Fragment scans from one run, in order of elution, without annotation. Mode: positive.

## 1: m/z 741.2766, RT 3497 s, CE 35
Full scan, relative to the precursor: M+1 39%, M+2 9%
<pre>
[433.2440,8]
[570.2664,8]
[593.3120,18]
[594.3771,23]
[611.3708,31]
[612.3374,11]
[647.2730,4]
[665.3935,12]
[666.3838,3]
[722.3236,100]
[723.3248,47]
</pre>

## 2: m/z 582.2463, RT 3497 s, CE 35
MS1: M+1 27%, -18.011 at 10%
<pre>
[274.3120,4]
[275.1466,4]
[404.2675,9]
[412.2628,11]
[417.2324,6]
[435.3008,44]
[452.6673,6]
[453.3946,18]
[489.2006,5]
[506.6731,3]
[507.3680,15]
[546.3727,5]
[563.6125,11]
[564.3328,100]
</pre>

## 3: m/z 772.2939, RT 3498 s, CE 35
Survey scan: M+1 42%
<pre>
[431.2195,22]
[595.2242,76]
[609.4766,34]
[613.2390,69]
[626.4692,17]
[627.3626,57]
[644.7483,25]
[645.4388,100]
[699.4006,67]
[724.5692,21]
[741.8328,16]
[742.4659,95]
[755.4482,88]
[756.3559,96]
</pre>

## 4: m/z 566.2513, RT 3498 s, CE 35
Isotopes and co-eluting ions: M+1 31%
<pre>
[259.2050,4]
[271.0743,14]
[272.1806,13]
[388.3975,6]
[419.2476,33]
[433.1848,4]
[434.1996,9]
[436.2930,5]
[437.2773,9]
[473.4340,18]
[504.3681,9]
[530.3691,4]
[547.5455,9]
[548.3586,100]
</pre>

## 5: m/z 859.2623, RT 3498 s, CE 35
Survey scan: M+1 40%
<pre>
[271.0641,65]
[272.1019,8]
[433.2751,9]
[519.1949,100]
[520.2552,13]
[611.3232,7]
</pre>

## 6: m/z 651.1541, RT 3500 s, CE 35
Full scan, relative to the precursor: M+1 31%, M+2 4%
<pre>
[271.0760,100]
[433.0513,6]
[519.1317,58]
[565.1476,5]
[576.3436,3]
[632.3609,4]
[633.3931,4]
</pre>

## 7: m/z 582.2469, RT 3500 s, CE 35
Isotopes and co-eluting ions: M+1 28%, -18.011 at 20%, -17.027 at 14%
<pre>
[257.0769,3]
[275.1785,6]
[299.1177,3]
[350.1736,4]
[404.4053,7]
[412.1676,7]
[417.3141,7]
[435.2411,59]
[452.3093,7]
[453.3145,31]
[507.2933,18]
[546.4171,3]
[563.6116,16]
[564.3124,100]
</pre>

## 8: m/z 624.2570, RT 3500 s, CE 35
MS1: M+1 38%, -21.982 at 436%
<pre>
[477.3101,13]
[606.2529,100]
</pre>

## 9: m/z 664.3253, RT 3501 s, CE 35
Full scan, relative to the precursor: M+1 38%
<pre>
[357.2710,25]
[448.2520,20]
[449.2773,14]
[475.2109,22]
[506.3821,28]
[507.3151,23]
[516.8902,14]
[535.2114,12]
[613.3378,18]
[620.4449,17]
[628.5344,12]
[631.3804,45]
[632.3561,100]
[646.5655,51]
</pre>

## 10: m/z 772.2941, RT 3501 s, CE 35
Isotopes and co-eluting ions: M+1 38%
<pre>
[593.2103,6]
[607.2371,3]
[625.2911,36]
[643.4438,9]
[697.4028,6]
[722.4294,8]
[736.1804,4]
[740.2798,11]
[754.3333,100]
</pre>

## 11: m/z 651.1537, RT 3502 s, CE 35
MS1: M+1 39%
<pre>
[271.1870,100]
[433.1677,6]
[475.2582,3]
[519.1309,59]
[565.3005,6]
[632.3094,4]
[633.4224,5]
</pre>

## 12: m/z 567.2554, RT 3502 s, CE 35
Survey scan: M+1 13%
<pre>
[241.1802,4]
[271.1246,4]
[272.1196,4]
[370.3698,5]
[388.3954,5]
[401.2880,5]
[419.2639,32]
[420.2672,11]
[437.2880,5]
[473.2363,23]
[474.2972,8]
[504.2910,7]
[548.2867,100]
[549.3232,42]
</pre>

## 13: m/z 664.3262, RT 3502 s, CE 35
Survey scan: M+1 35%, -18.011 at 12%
<pre>
[357.3221,13]
[448.5342,13]
[475.4765,17]
[507.3921,18]
[535.3774,24]
[544.3815,14]
[587.5901,12]
[613.5515,12]
[620.4529,53]
[628.3628,16]
[631.2305,42]
[632.2538,100]
[646.1769,78]
[646.9431,22]
</pre>

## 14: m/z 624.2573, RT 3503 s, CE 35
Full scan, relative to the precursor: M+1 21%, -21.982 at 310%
<pre>
[477.2579,14]
[605.6926,11]
[606.3149,100]
</pre>

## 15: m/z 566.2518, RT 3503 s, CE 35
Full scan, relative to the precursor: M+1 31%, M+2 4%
<pre>
[241.2267,4]
[271.0887,4]
[370.4478,4]
[401.2855,4]
[402.3528,4]
[419.2784,32]
[420.3858,8]
[437.2656,5]
[473.3067,22]
[474.3047,7]
[504.3281,9]
[530.3184,5]
[548.3641,100]
[549.3655,31]
</pre>

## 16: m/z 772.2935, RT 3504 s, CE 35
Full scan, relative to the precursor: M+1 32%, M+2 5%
<pre>
[593.5405,7]
[607.3405,5]
[624.8611,7]
[625.4680,81]
[643.4405,18]
[697.3408,15]
[722.3622,15]
[736.2344,9]
[740.4066,19]
[753.7529,15]
[754.3864,100]
</pre>

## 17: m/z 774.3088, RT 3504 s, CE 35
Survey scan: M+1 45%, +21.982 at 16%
<pre>
[595.2791,62]
[596.2597,43]
[613.3917,67]
[614.4069,31]
[627.3664,45]
[628.4132,36]
[645.3235,100]
[646.2891,59]
[699.3409,51]
[700.4007,51]
[742.3186,84]
[743.3768,65]
[756.3294,45]
[757.4271,45]
</pre>

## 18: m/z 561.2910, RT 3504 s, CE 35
<pre>
[389.2802,100]
[406.8690,7]
[415.2730,6]
</pre>

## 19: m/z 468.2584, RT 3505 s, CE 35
<pre>
[217.1655,4]
[290.2825,20]
[300.2353,6]
[318.2328,24]
[353.1973,16]
[367.2017,12]
[421.1835,3]
[432.3730,3]
[436.2538,13]
[450.2441,100]
</pre>

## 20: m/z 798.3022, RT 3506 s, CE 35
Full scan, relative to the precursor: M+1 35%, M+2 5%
<pre>
[577.2812,8]
[578.2687,3]
[651.5952,10]
[652.3766,37]
[653.4233,15]
[669.3641,3]
[670.3116,11]
[671.3921,7]
[706.3801,7]
[707.4886,3]
[737.2747,4]
[781.4175,100]
[782.4064,39]
</pre>

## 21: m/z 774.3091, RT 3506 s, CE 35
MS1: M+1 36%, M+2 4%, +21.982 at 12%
<pre>
[595.2405,52]
[596.2413,53]
[613.2823,61]
[614.3337,61]
[627.3719,39]
[628.3847,40]
[645.2402,100]
[646.3277,70]
[699.4516,46]
[700.4559,63]
[742.3087,77]
[743.3521,86]
[756.3290,43]
[757.3077,52]
</pre>

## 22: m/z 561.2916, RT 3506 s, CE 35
<pre>
[389.3741,100]
[406.9126,5]
[415.2131,6]
</pre>

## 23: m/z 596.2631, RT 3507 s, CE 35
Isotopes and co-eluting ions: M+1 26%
<pre>
[289.1830,4]
[321.2027,5]
[449.2293,4]
[450.2921,5]
[467.2887,100]
[521.4495,17]
[578.3942,10]
</pre>

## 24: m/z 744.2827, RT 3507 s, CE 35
<pre>
[398.2845,13]
[399.3472,8]
[568.4556,13]
[578.3804,8]
[579.4267,15]
[594.3203,10]
[595.5371,33]
[596.4012,100]
[597.3096,76]
[613.8228,15]
[614.4557,21]
[615.3362,18]
[725.3900,81]
[726.4299,88]
</pre>

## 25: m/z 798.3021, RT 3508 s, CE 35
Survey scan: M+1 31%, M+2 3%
<pre>
[377.1805,5]
[577.3178,9]
[578.3024,5]
[651.3449,11]
[652.3795,55]
[653.3635,31]
[669.4470,3]
[670.3194,13]
[671.4534,9]
[706.3049,7]
[707.4548,4]
[737.4650,3]
[781.3771,100]
[782.3815,59]
</pre>

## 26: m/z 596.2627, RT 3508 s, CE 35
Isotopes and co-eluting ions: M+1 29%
<pre>
[289.2300,4]
[321.1947,5]
[364.2115,5]
[449.2595,4]
[467.2868,100]
[521.2982,21]
[577.5240,3]
[578.4254,9]
</pre>

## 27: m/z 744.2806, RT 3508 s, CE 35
<pre>
[381.2510,16]
[398.1980,16]
[568.3045,11]
[578.2917,15]
[579.3680,11]
[594.5097,13]
[595.5498,26]
[596.4106,100]
[597.3832,73]
[613.3989,8]
[614.2858,31]
[615.3814,19]
[725.3802,89]
[726.4125,82]
</pre>

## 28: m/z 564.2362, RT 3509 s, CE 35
<pre>
[241.1949,6]
[255.1339,8]
[257.2357,15]
[384.1753,14]
[386.3380,21]
[390.2483,14]
[391.3979,19]
[417.3091,12]
[434.7155,19]
[435.3928,100]
[461.4150,8]
[471.1996,10]
[489.2978,59]
[546.4028,40]
</pre>

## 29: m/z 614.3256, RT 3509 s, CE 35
<pre>
[323.3214,9]
[453.0164,10]
[466.5695,9]
[467.4422,44]
[485.0667,27]
[540.5095,13]
[564.4431,28]
[576.2737,11]
[581.4887,14]
[582.4096,64]
[588.7117,12]
[595.5371,56]
[596.3896,100]
[604.6955,11]
</pre>

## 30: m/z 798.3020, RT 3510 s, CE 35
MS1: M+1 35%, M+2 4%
<pre>
[377.2000,3]
[576.3652,12]
[651.3755,80]
[668.8704,4]
[669.5254,9]
[705.3799,7]
[723.2590,3]
[736.4839,4]
[780.4609,100]
</pre>

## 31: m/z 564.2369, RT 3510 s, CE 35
<pre>
[255.0744,7]
[257.2847,15]
[267.0812,7]
[309.1835,6]
[384.2507,10]
[386.2979,20]
[389.3446,6]
[390.3871,13]
[391.3070,15]
[417.2527,16]
[435.2886,100]
[461.1017,8]
[489.3044,57]
[546.3715,33]
</pre>

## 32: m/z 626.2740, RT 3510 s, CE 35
<pre>
[308.1832,5]
[419.3231,14]
[461.3416,5]
[479.2331,100]
[497.2421,15]
[551.3629,15]
[607.2640,16]
[608.2584,18]
</pre>

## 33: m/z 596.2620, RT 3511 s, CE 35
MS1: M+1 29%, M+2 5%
<pre>
[321.1250,4]
[364.2653,3]
[450.2885,4]
[467.2918,100]
[468.3526,27]
[521.3358,17]
[522.3289,6]
[578.3221,6]
[579.3640,5]
</pre>

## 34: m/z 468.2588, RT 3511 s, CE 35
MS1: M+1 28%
<pre>
[217.1347,3]
[290.1788,16]
[300.2145,4]
[318.1652,20]
[321.3268,6]
[336.3334,3]
[353.1405,26]
[367.2704,9]
[435.9765,36]
[449.2939,8]
[450.3373,100]
</pre>

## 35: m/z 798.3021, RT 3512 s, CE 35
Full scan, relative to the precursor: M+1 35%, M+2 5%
<pre>
[377.2737,5]
[506.3931,3]
[576.3118,11]
[651.3649,92]
[669.4952,13]
[705.3657,8]
[780.3997,100]
</pre>

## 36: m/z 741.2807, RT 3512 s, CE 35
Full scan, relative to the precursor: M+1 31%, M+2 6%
<pre>
[275.2064,7]
[396.1668,9]
[397.2756,13]
[566.3314,7]
[567.3353,8]
[577.3959,10]
[578.2788,6]
[594.4587,25]
[595.3122,100]
[596.3530,27]
[613.2686,23]
[614.3274,6]
[724.3828,67]
[725.4218,24]
</pre>

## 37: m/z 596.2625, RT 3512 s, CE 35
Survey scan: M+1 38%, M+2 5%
<pre>
[321.2193,3]
[364.2494,3]
[449.2184,3]
[450.2302,4]
[467.2856,100]
[468.2745,27]
[521.3338,20]
[522.4269,6]
[578.3433,6]
[579.3954,5]
</pre>

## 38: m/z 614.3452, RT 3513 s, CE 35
<pre>
[289.1135,9]
[435.2986,10]
[467.3318,35]
[485.2333,16]
[539.4314,9]
[548.7883,12]
[564.5090,18]
[568.3875,8]
[578.3986,11]
[581.5586,24]
[582.4675,55]
[595.0108,8]
[596.0621,100]
[596.9570,14]
</pre>

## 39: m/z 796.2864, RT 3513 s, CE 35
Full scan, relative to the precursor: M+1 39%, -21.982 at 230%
<pre>
[257.2100,5]
[399.9943,14]
[402.2028,8]
[475.0446,6]
[489.3625,6]
[573.4936,7]
[574.3227,5]
[592.2992,33]
[648.8168,6]
[649.4876,66]
[667.3693,100]
[721.3333,22]
[752.5043,9]
[778.1884,19]
</pre>

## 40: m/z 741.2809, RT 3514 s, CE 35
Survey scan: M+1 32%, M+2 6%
<pre>
[275.1523,10]
[379.0107,10]
[396.1474,18]
[525.3181,5]
[565.4412,5]
[566.3742,6]
[576.3337,9]
[577.3564,6]
[594.3244,100]
[595.3404,20]
[612.2416,23]
[613.2188,6]
[723.3349,57]
[724.3566,15]
</pre>

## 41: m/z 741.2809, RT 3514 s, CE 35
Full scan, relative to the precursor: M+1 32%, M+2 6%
<pre>
[275.1868,7]
[380.0806,7]
[396.2368,8]
[397.1723,14]
[566.5510,8]
[577.3301,11]
[578.3359,7]
[594.2870,20]
[595.3257,100]
[596.3140,33]
[613.2369,28]
[614.3996,8]
[724.3578,71]
[725.3519,26]
</pre>

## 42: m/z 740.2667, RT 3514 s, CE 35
<pre>
[433.3754,24]
[490.2491,3]
[508.0088,4]
[565.4232,6]
[570.3148,4]
[593.2940,40]
[610.2037,5]
[611.3856,50]
[665.3500,15]
[722.3077,100]
</pre>

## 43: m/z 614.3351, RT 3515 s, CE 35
<pre>
[435.3333,37]
[453.2982,13]
[456.3724,11]
[467.2559,36]
[485.4958,20]
[539.4472,15]
[541.4630,18]
[548.8548,12]
[564.3305,31]
[578.2169,11]
[581.2532,21]
[582.2885,72]
[595.4400,58]
[596.3699,100]
</pre>

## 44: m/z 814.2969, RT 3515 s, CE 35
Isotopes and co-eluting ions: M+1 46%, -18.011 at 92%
<pre>
[649.4485,32]
[650.3975,3]
[666.7031,6]
[667.3944,40]
[685.1859,33]
[721.3168,5]
[739.0807,6]
[769.6112,4]
[778.3647,12]
[795.7985,8]
[796.4050,100]
</pre>

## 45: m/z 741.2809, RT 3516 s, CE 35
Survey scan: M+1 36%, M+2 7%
<pre>
[275.1698,9]
[307.1245,4]
[379.1377,10]
[396.1882,18]
[525.3215,4]
[566.3399,8]
[576.3644,11]
[577.3330,6]
[594.3186,100]
[595.3325,19]
[612.2136,26]
[613.2754,5]
[723.3353,64]
[724.3665,14]
</pre>

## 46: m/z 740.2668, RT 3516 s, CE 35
<pre>
[433.2495,12]
[565.3890,5]
[593.2331,32]
[610.7244,3]
[611.4385,21]
[647.3840,3]
[665.3373,8]
[722.3415,100]
</pre>

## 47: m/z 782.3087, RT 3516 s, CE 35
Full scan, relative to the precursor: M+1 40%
<pre>
[578.3253,23]
[635.3768,13]
[636.3203,5]
[652.7150,13]
[653.3868,100]
[707.3300,14]
[764.5457,7]
</pre>

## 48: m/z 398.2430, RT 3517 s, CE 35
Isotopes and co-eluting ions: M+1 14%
<pre>
[155.9867,11]
[260.1805,4]
[325.3503,6]
[337.3241,8]
[353.4124,15]
[354.3707,100]
[380.3424,4]
[381.2917,5]
</pre>

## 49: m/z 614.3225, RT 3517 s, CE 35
<pre>
[371.2278,11]
[434.9933,13]
[453.3267,33]
[467.2917,38]
[485.2775,23]
[538.5675,11]
[564.2358,21]
[578.2394,16]
[581.1912,25]
[582.1208,49]
[582.7291,12]
[595.5339,81]
[596.4182,100]
[605.0251,10]
</pre>

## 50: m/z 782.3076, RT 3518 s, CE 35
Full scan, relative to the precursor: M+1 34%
<pre>
[550.3694,3]
[578.2503,22]
[635.3513,10]
[636.3909,5]
[653.3210,100]
[707.3702,15]
[764.3889,6]
</pre>

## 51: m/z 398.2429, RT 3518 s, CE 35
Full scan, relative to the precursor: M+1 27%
<pre>
[156.1171,10]
[216.1649,3]
[260.2265,7]
[325.3603,9]
[337.3759,8]
[353.4352,17]
[354.3573,100]
[380.4037,6]
[381.4187,5]
</pre>

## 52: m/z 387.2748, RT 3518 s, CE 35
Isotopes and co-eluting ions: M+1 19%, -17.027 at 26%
<pre>
[205.1474,4]
[216.0915,6]
[218.2057,6]
[287.3227,7]
[310.2791,6]
[327.3350,24]
[328.3007,4]
[337.2141,9]
[345.3391,11]
[351.2429,4]
[353.2504,100]
[357.1167,5]
[369.1274,17]
[370.3396,99]
</pre>

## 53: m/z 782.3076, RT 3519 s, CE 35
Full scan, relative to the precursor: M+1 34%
<pre>
[551.3083,3]
[578.3024,17]
[579.2474,11]
[635.3448,10]
[636.3614,13]
[653.3654,100]
[654.3632,60]
[707.2736,12]
[708.3105,10]
[764.4902,6]
[765.4742,6]
</pre>

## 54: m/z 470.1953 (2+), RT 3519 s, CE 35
<pre>
[205.1932,7]
[309.6828,6]
[332.6624,23]
[345.7754,8]
[364.5864,6]
[395.2330,8]
[405.7867,100]
[429.3190,8]
[432.7958,12]
[442.0689,11]
[451.3328,19]
[452.4098,15]
[461.5870,10]
[664.3607,8]
</pre>

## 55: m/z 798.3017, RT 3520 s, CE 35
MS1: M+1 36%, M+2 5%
<pre>
[377.1968,7]
[506.2253,6]
[576.2729,11]
[651.3553,93]
[652.4196,13]
[669.4330,15]
[670.4753,4]
[705.3668,7]
[723.2731,5]
[780.3702,100]
[781.4976,17]
</pre>

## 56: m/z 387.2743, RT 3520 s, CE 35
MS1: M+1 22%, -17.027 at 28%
<pre>
[205.1196,3]
[216.1170,9]
[218.1467,5]
[310.3357,6]
[314.3391,3]
[327.2563,29]
[328.2206,5]
[337.1017,8]
[345.3336,14]
[352.4101,12]
[353.2797,99]
[369.1729,16]
[370.3219,100]
</pre>

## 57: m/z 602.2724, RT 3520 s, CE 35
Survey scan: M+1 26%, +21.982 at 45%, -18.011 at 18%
<pre>
[231.1327,4]
[257.1183,5]
[277.2059,8]
[437.2581,41]
[455.1586,34]
[473.3084,12]
[509.3953,5]
[527.4749,7]
[566.3272,5]
[583.6091,10]
[584.2458,100]
</pre>

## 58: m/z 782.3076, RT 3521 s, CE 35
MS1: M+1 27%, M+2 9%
<pre>
[551.3062,5]
[561.2772,5]
[578.2883,20]
[579.3589,15]
[635.2930,11]
[636.3520,14]
[637.3697,4]
[653.3555,100]
[654.3521,62]
[707.3674,12]
[708.4393,11]
[764.3441,7]
[765.5811,5]
</pre>

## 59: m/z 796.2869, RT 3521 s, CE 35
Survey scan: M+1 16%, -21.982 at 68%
<pre>
[291.2138,7]
[315.2710,5]
[523.3047,4]
[546.3407,4]
[564.4104,7]
[574.1948,9]
[592.3146,25]
[649.3176,70]
[667.2718,100]
[720.6691,4]
[721.3697,17]
[777.9253,5]
[778.5592,14]
</pre>

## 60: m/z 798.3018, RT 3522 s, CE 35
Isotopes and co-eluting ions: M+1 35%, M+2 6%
<pre>
[377.1904,5]
[506.2927,4]
[576.3495,10]
[651.3347,89]
[652.3816,14]
[669.3552,16]
[670.4449,4]
[705.3467,6]
[723.2927,5]
[780.3806,100]
[781.4376,16]
</pre>

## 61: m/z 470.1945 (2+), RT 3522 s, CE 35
<pre>
[332.7191,35]
[341.1782,8]
[345.5490,10]
[354.1307,8]
[364.8051,7]
[395.2641,9]
[397.0033,8]
[405.8460,100]
[429.2521,9]
[432.6837,10]
[451.2758,13]
[452.3690,12]
[681.4592,7]
[810.4448,7]
</pre>

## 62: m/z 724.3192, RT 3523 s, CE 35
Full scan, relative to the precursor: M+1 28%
<pre>
[340.3279,7]
[416.4875,8]
[417.3622,100]
[451.2641,11]
[481.6738,6]
[492.3453,10]
[526.8646,6]
[577.3500,27]
[593.8317,33]
[595.1364,97]
[648.3300,16]
[649.4482,24]
[705.9554,31]
[706.6687,30]
</pre>

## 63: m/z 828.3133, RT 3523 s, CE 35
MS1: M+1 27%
<pre>
[574.2831,11]
[592.1929,5]
[596.2503,6]
[606.3663,12]
[624.3325,19]
[649.3810,23]
[667.3659,24]
[681.3450,50]
[698.6918,11]
[699.4308,100]
[753.5341,8]
[792.0516,5]
[796.3856,56]
[810.5884,21]
</pre>

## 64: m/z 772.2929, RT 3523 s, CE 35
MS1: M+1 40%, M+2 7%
<pre>
[594.2125,6]
[625.3376,23]
[626.3630,20]
[643.3231,37]
[644.4146,44]
[697.3528,9]
[698.3585,9]
[719.2250,7]
[722.3011,6]
[723.4640,10]
[737.2923,10]
[741.3862,11]
[754.2816,44]
[755.3947,100]
</pre>

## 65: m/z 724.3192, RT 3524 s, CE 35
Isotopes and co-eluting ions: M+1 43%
<pre>
[308.1136,10]
[417.2877,100]
[449.3063,5]
[451.2311,7]
[526.4104,6]
[577.3174,42]
[593.2919,10]
[594.3776,53]
[595.4234,48]
[648.3781,11]
[649.4916,22]
[659.5723,6]
[688.5561,9]
[706.2397,70]
</pre>

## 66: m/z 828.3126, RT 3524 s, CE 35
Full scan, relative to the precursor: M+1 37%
<pre>
[377.2687,9]
[488.2117,12]
[574.2648,15]
[592.3403,6]
[596.2820,9]
[606.2266,27]
[624.2073,14]
[649.3120,34]
[667.4511,30]
[681.2880,67]
[699.3380,100]
[753.4907,6]
[796.4006,62]
[810.5413,22]
</pre>

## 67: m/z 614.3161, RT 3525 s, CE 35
<pre>
[448.5385,11]
[453.2658,15]
[467.0555,17]
[485.1146,19]
[519.5738,15]
[520.5393,8]
[548.3221,11]
[552.5428,11]
[564.3047,25]
[570.4760,8]
[581.6589,15]
[582.3823,42]
[595.4302,48]
[596.3594,100]
</pre>

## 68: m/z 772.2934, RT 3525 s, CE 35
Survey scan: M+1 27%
<pre>
[625.3725,25]
[626.3903,18]
[643.3433,46]
[644.3046,35]
[680.3581,5]
[697.3478,8]
[698.4464,9]
[722.4223,7]
[723.2911,9]
[737.4528,8]
[740.3057,6]
[741.4839,6]
[754.2946,57]
[755.3461,100]
</pre>

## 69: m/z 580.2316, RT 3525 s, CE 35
<pre>
[203.0820,4]
[255.1598,4]
[273.1511,38]
[299.2239,49]
[308.1964,4]
[339.2723,4]
[348.3217,4]
[402.2687,4]
[433.2688,100]
[434.4007,5]
[451.3251,81]
[505.3499,39]
[561.8505,17]
[562.5300,19]
</pre>

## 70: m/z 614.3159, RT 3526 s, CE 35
<pre>
[451.2880,13]
[453.2289,12]
[467.4198,44]
[485.4262,15]
[518.4319,17]
[519.3712,18]
[552.4283,11]
[564.2377,32]
[578.1537,18]
[581.0396,23]
[582.2291,100]
[595.3682,93]
[596.2816,90]
[597.1158,17]
</pre>

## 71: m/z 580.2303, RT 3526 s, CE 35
<pre>
[255.2128,3]
[273.1211,44]
[299.2686,62]
[308.0757,5]
[339.2094,3]
[348.2838,7]
[402.0378,5]
[433.2730,99]
[434.2563,5]
[451.2598,100]
[505.3694,39]
[561.3263,10]
[562.3238,37]
[570.7009,4]
</pre>

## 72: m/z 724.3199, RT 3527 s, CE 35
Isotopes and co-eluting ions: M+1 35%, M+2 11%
<pre>
[308.2973,16]
[386.4213,11]
[417.2875,100]
[418.3492,53]
[449.4277,8]
[578.1218,20]
[595.2993,22]
[596.4286,52]
[649.3632,17]
[650.4515,12]
[680.5818,8]
[688.6495,10]
[706.4865,31]
[707.4059,40]
</pre>

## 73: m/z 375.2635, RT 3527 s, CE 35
<pre>
[163.9977,3]
[246.1226,4]
[278.2629,6]
[284.2791,14]
[326.3981,13]
[343.4068,100]
[357.2978,8]
[358.3842,3]
</pre>

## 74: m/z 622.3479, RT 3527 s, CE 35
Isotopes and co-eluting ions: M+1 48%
<pre>
[177.1308,6]
[248.1643,100]
[372.2871,14]
[492.4190,4]
[518.4530,7]
[577.4626,4]
[603.4310,4]
[604.4156,4]
</pre>

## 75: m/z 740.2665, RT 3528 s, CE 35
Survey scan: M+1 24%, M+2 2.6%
<pre>
[593.3174,17]
[594.3522,14]
[611.2924,12]
[612.3741,5]
[665.3417,4]
[722.3093,100]
[723.3202,30]
</pre>

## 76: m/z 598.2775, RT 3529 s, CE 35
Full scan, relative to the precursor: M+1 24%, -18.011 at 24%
<pre>
[291.2791,5]
[323.2026,11]
[366.2603,10]
[367.2904,4]
[437.2183,12]
[451.3295,17]
[469.3091,100]
[523.3860,17]
[535.5234,4]
[548.3654,16]
[566.3613,13]
[579.4063,7]
[580.3528,26]
</pre>

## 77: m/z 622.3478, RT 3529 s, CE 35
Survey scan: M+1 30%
<pre>
[177.0744,8]
[248.2034,100]
[372.3675,16]
[493.4179,3]
[518.2470,11]
</pre>

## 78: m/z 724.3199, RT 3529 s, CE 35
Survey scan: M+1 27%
<pre>
[308.2755,6]
[389.3974,12]
[403.4316,7]
[417.3520,100]
[418.3491,62]
[577.5732,17]
[578.5504,9]
[595.2954,37]
[596.4055,32]
[650.4911,7]
[681.4688,6]
[703.2982,6]
[706.7358,9]
[707.4856,9]
</pre>

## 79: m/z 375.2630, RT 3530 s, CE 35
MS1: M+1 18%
<pre>
[163.9917,3]
[249.1683,4]
[278.2549,6]
[284.2114,12]
[326.2992,13]
[343.3236,100]
[357.3383,7]
[358.3078,4]
</pre>

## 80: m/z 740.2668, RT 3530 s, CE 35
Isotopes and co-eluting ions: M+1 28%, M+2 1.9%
<pre>
[575.3958,3]
[576.3273,3]
[593.3107,20]
[594.3668,19]
[611.3189,19]
[612.2796,7]
[665.3647,5]
[722.3522,100]
[723.3533,36]
</pre>

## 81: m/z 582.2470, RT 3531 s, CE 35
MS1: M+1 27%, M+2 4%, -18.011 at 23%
<pre>
[273.1813,6]
[274.1511,12]
[275.2350,12]
[299.2554,11]
[300.1576,6]
[308.1537,6]
[434.2365,13]
[435.2893,100]
[452.4231,18]
[453.2249,41]
[489.3755,7]
[507.2835,19]
[563.5113,18]
[564.3163,95]
</pre>

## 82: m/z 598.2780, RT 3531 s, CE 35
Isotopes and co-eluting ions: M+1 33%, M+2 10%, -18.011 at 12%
<pre>
[291.1177,5]
[323.2026,10]
[366.2886,12]
[367.2795,3]
[419.3284,5]
[436.7096,3]
[437.3822,9]
[451.3683,16]
[469.2855,100]
[523.3447,11]
[548.3765,18]
[566.2993,19]
[579.4329,5]
[580.3221,22]
</pre>

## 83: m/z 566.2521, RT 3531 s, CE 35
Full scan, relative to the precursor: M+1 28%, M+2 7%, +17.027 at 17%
<pre>
[259.1979,12]
[271.0653,23]
[272.0981,27]
[388.2450,15]
[419.2943,74]
[433.2237,11]
[434.1708,19]
[435.4585,13]
[436.3513,41]
[437.3406,46]
[473.2721,14]
[491.3854,13]
[547.2814,9]
[548.3039,100]
</pre>

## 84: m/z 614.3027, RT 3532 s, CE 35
<pre>
[435.3519,8]
[451.2721,9]
[467.3563,12]
[485.3263,36]
[519.5164,7]
[539.3358,11]
[549.0025,10]
[564.2690,28]
[572.8994,12]
[578.4866,7]
[581.2874,14]
[582.2845,100]
[595.4441,61]
[596.3513,57]
</pre>

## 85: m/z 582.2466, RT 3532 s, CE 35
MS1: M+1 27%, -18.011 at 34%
<pre>
[273.1068,7]
[274.1101,9]
[275.2157,12]
[299.1953,8]
[300.1873,5]
[417.3652,5]
[434.7349,23]
[435.3404,100]
[452.4764,16]
[453.2671,29]
[506.7160,6]
[507.4768,16]
[563.5441,13]
[564.4047,51]
</pre>

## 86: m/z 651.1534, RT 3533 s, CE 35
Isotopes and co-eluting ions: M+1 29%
<pre>
[271.0769,100]
[433.1779,6]
[475.2269,3]
[519.1567,63]
[565.1043,6]
[632.2873,4]
[633.4365,5]
</pre>

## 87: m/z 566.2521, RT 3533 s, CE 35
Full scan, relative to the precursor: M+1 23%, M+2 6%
<pre>
[259.2815,12]
[271.1730,36]
[272.1671,27]
[388.3815,19]
[419.2664,81]
[433.0890,9]
[434.1689,13]
[436.3441,40]
[437.2867,38]
[473.3442,13]
[490.3404,12]
[491.4025,15]
[547.7816,33]
[548.3942,100]
</pre>

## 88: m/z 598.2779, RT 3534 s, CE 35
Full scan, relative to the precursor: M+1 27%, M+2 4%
<pre>
[323.1905,8]
[366.1488,10]
[437.2895,10]
[451.3416,19]
[452.4305,7]
[469.2980,100]
[470.3358,33]
[523.2922,9]
[548.2919,17]
[549.4457,9]
[566.3200,26]
[567.3232,11]
[580.2857,24]
[581.3178,16]
</pre>

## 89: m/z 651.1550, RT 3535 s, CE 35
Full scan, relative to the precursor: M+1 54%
<pre>
[271.0852,100]
[403.2713,4]
[433.1841,6]
[475.2218,4]
[519.1252,66]
[565.1517,5]
[632.4274,4]
</pre>

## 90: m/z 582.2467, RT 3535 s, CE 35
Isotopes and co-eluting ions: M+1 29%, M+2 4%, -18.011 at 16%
<pre>
[274.1283,9]
[275.1776,4]
[350.2108,3]
[435.2813,100]
[436.2646,26]
[453.2292,27]
[454.3057,5]
[507.2884,12]
[508.3741,4]
[564.3069,21]
[565.3780,9]
</pre>

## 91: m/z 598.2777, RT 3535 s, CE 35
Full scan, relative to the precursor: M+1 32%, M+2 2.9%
<pre>
[323.2211,9]
[366.1202,8]
[437.3039,9]
[451.2889,24]
[452.4523,6]
[469.2914,100]
[470.2504,28]
[523.2834,12]
[548.3056,21]
[549.3543,9]
[566.3008,43]
[567.3096,18]
[580.3417,33]
[581.3118,13]
</pre>

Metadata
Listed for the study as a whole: Petroselinum crispum, blank sample
Acquired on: LTQ-FT (Thermo Fisher Scientific)
Run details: cultivar: Paramount; treatment: cultivation shelf grown; organism: Petroselinum crispum; tissue: root
Title: LC-MS analysis of parsley
Repository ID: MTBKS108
